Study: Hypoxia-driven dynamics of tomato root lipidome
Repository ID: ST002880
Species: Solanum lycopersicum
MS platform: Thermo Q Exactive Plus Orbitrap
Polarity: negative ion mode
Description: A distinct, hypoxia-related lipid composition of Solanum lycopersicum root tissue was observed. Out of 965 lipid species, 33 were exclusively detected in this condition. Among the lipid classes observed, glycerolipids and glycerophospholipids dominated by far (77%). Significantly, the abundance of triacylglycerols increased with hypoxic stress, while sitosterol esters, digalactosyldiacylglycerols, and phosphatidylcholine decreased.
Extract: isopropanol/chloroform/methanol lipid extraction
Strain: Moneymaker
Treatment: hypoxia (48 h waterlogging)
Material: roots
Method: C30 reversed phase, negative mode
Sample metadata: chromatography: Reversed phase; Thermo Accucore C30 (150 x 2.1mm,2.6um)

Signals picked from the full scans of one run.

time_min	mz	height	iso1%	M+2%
38.51	150.8885	8.5e4	-	-
38.51	161.8846	8.4e4	-	-
38.51	194.8826	8.0e4	-	-
38.51	229.9370	7.0e4	-	-
38.51	248.8258	7.0e4	-	-
38.51	159.8838	6.2e4	-	-
38.51	144.8967	6.2e4	-	-
38.51	196.8784	6.0e4	-	-
38.51	132.9729	5.8e4	-	-
38.51	240.9112	5.6e4	-	-
38.51	158.8851	5.3e4	-	-
38.53	333.8560	5.2e5	-	-
38.53	118.9314	2.3e5	-	-
38.53	193.0376	2.1e5	-	-
38.53	115.9151	2.0e5	-	-
38.53	106.9171	1.7e5	-	-
38.53	275.8957	1.4e5	-	-
38.53	144.9163	1.3e5	-	-
38.53	193.0275	1.0e5	-	-
38.53	195.9236	9.2e4	-	-
38.53	306.9064	8.0e4	-	-
38.53	155.8859	6.4e4	-	-
38.53	191.8830	6.0e4	-	-
38.53	179.9830	5.9e4	-	-
38.53	178.0402	5.6e4	-	-
38.53	188.9853	5.2e4	-	-
38.53	194.8778	4.8e4	-	-
38.56	228.8535	3.4e5	-	-
38.56	134.9206	3.3e5	-	-
38.56	128.9272	2.9e5	-	-
38.56	102.9305	2.8e5	-	-
38.56	260.8990	2.8e5	-	-
38.56	202.8568	1.8e5	-	-
38.56	150.9334	1.2e5	-	-
38.56	358.8263	1.2e5	-	-
38.56	222.0304	1.0e5	-	-
38.56	150.9153	9.6e4	-	-
38.56	307.9043	9.5e4	-	-
38.56	158.9674	9.3e4	-	-
38.56	195.0328	9.1e4	-	-
38.56	104.9276	6.7e4	-	-
38.56	489.7882	4.9e4	-	-
38.56	129.9274	4.9e4	-	-
38.56	119.0337	4.8e4	-	-
38.59	115.8797	1.8e5	-	-
38.59	144.9283	1.7e5	-	-
38.59	116.8853	1.3e5	-	-
38.59	144.8645	1.0e5	-	-
38.59	229.8536	9.9e4	-	-
38.59	351.9072	9.4e4	-	-
38.59	132.9274	9.1e4	-	-
38.59	307.8809	8.8e4	-	-
38.59	202.8625	7.4e4	-	-
38.59	272.9013	6.9e4	-	-
38.59	132.9715	6.9e4	-	-
38.59	198.8846	6.7e4	-	-
38.59	144.9307	6.2e4	-	-
38.59	491.7841	5.5e4	-	-
38.61	193.9308	2.0e5	-	-
38.61	146.9380	1.9e5	-	-
38.61	362.8757	1.7e5	31	-
38.61	116.9316	1.5e5	-	-
38.61	112.9977	8.3e4	-	-
38.61	188.1002	7.9e4	-	-
38.61	158.9098	7.5e4	-	-
38.61	295.0065	6.8e4	-	-
38.61	201.8488	6.7e4	-	-
38.61	158.9230	6.5e4	-	-
38.61	305.8969	5.6e4	-	-
38.64	199.8825	7.4e4	-	-
38.64	158.9083	6.7e4	-	-
38.64	132.9792	6.7e4	-	-
38.64	132.8726	6.3e4	-	-
38.64	132.9151	6.2e4	-	-
38.64	257.8565	6.1e4	-	-
38.66	158.9678	9.7e4	-	-
38.66	196.8847	5.3e4	-	-
38.69	256.9063	4.7e5	-	-
38.69	198.8638	2.9e5	-	-
38.69	115.9155	1.9e5	-	-
38.69	144.9794	1.3e5	-	-
38.69	218.8524	8.6e4	-	-
38.69	299.7764	8.4e4	-	-
38.69	300.7843	8.4e4	-	-
38.69	203.9362	8.1e4	-	-
38.69	159.0393	8.1e4	-	-
38.69	260.9051	7.4e4	-	-
38.72	115.9594	2.1e5	-	-
38.72	115.9264	5.0e4	-	-
38.74	390.8705	7.2e4	-	-
38.77	115.8785	1.8e5	-	-
38.77	144.8661	1.2e5	-	-
38.77	105.9455	6.1e4	-	-
38.77	242.8541	5.7e4	-	-
38.80	115.9150	1.8e5	-	-
38.80	144.9164	1.3e5	-	-
38.85	202.9284	1.2e5	-	-
38.85	174.9332	1.1e5	-	-
38.85	260.8436	8.5e4	-	-
38.85	132.8731	6.7e4	-	-
38.88	112.9977	9.9e4	-	-
38.90	153.0183	5.1e4	-	-
38.90	193.9167	4.7e4	-	-
38.93	130.9278	4.4e5	-	-
38.93	115.9605	1.6e5	-	-
38.96	116.9237	1.1e5	-	-
38.98	178.9482	6.9e4	-	-
39.03	100.9246	4.6e5	-	-
39.03	134.9206	2.8e5	-	-
39.03	115.9150	1.8e5	14	-
39.03	144.9165	1.3e5	-	-
39.03	144.9777	1.0e5	-	-
39.06	113.0231	1.3e5	-	-
39.12	144.9283	1.3e5	-	-
39.12	112.9978	9.2e4	-	-
39.19	189.9308	6.7e4	-	-
39.22	115.9153	1.7e5	-	-
39.25	323.8848	7.0e4	-	-
39.25	158.9680	6.5e4	-	-
39.27	144.9307	4.7e4	-	-
39.30	158.9095	5.3e4	-	-
39.38	115.8794	1.6e5	-	-
39.38	144.9167	1.1e5	-	-
39.41	101.9400	1.4e5	-	-
39.41	158.9813	5.8e4	-	-
39.43	116.9237	1.1e5	-	-
39.43	116.9684	7.8e4	-	-
39.43	119.9334	4.8e4	-	-
39.51	115.9605	1.5e5	-	-
39.54	113.0231	1.2e5	-	-
39.59	115.8789	1.5e5	-	-
39.59	116.8862	8.2e4	-	-
39.61	118.9314	1.3e5	-	-
39.66	112.9977	7.2e4	-	-
39.66	112.9802	5.6e4	-	-
39.68	115.9155	1.7e5	-	-
39.71	144.8656	1.0e5	-	-
39.73	144.9174	1.3e5	-	-
39.78	144.9167	1.2e5	-	-
39.78	112.9803	6.7e4	-	-
39.83	112.9978	9.2e4	-	-
39.83	111.0075	6.3e4	-	-
39.88	115.9156	1.6e5	-	-
39.88	116.8870	6.9e4	-	-
39.90	144.8669	8.4e4	-	-
39.93	100.9285	4.9e4	-	-
39.95	158.9690	4.8e4	-	-
40.03	100.9245	3.7e5	-	-
40.07	144.9795	1.0e5	-	-
40.07	112.9801	6.0e4	-	-
40.10	116.9315	8.1e4	-	-
40.20	115.9596	1.6e5	-	-
40.20	113.0231	1.3e5	-	-
40.20	144.9785	1.0e5	-	-
40.22	115.9154	1.7e5	-	-
40.25	193.9306	1.4e5	-	-
40.29	115.8795	1.3e5	-	-
40.31	112.9803	6.3e4	-	-
40.41	115.9153	1.5e5	-	-
40.41	144.9169	1.2e5	-	-
40.52	115.9151	1.6e5	-	-
40.55	112.9978	1.0e5	-	-
40.55	215.0094	5.2e4	-	-
40.60	144.9167	1.1e5	-	-
40.62	115.9153	1.6e5	-	-
40.67	144.8672	7.4e4	-	-
40.81	146.9222	4.7e5	-	-
40.83	112.9808	4.9e4	-	-
40.87	115.9608	1.1e5	-	-
